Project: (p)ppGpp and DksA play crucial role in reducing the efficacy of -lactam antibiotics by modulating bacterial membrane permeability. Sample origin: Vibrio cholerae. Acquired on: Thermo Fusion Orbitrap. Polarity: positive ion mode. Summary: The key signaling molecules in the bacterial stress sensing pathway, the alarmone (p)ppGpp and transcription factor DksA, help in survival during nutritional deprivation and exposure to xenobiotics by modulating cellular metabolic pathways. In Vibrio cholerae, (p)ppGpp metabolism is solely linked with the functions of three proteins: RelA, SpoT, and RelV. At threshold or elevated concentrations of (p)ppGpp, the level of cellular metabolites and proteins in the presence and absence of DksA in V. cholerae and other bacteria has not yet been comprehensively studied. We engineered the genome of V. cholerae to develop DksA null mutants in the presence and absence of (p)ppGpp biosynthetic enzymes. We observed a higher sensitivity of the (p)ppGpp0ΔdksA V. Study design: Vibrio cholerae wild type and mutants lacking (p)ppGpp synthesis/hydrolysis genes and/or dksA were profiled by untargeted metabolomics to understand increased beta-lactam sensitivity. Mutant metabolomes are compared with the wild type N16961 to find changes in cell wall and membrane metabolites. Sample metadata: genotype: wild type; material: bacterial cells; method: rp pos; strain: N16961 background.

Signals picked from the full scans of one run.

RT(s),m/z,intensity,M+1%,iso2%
394,327.2014,3.7e4,-,-
394,143.0815,9.3e3,-,-
394,129.0545,8.6e3,-,-
394,159.1128,8.0e3,-,-
394,225.1471,5.6e3,-,-
394,125.1325,5.5e3,-,-
396,441.2345,2.3e4,-,-
396,169.1223,2.3e4,-,-
396,149.1325,8.7e3,-,-
396,161.0961,6.9e3,-,-
396,158.1257,6.0e3,-,-
396,248.9674,5.2e3,-,-
398,116.1071,1.1e4,-,-
398,82.9450,7.5e3,-,-
398,70.9806,5.7e3,-,-
398,141.0546,5.5e3,-,-
400,163.0182,7.5e3,-,-
400,171.0628,7.2e3,-,-
400,133.9617,6.4e3,-,-
401,565.3327,3.1e4,-,-
401,257.1359,6.9e3,-,-
401,88.9685,5.7e3,-,-
403,320.1638,2.5e4,-,-
403,479.1435,8.4e3,-,-
403,191.1430,5.9e3,-,-
403,227.2369,5.0e3,-,-
405,473.2244,3.4e4,-,-
405,143.0703,2.7e4,-,-
405,185.0784,2.0e4,-,-
405,282.2792,1.0e4,-,-
405,445.2294,7.9e3,-,-
405,243.1955,6.7e3,-,-
407,165.0522,1.1e4,-,-
407,306.2429,6.1e3,-,-
407,316.1334,5.6e3,-,-
409,328.2231,3.0e4,-,-
409,217.1547,2.7e4,-,-
409,461.2429,1.6e4,-,-
409,421.3223,1.1e4,-,-
409,131.9505,6.1e3,-,-
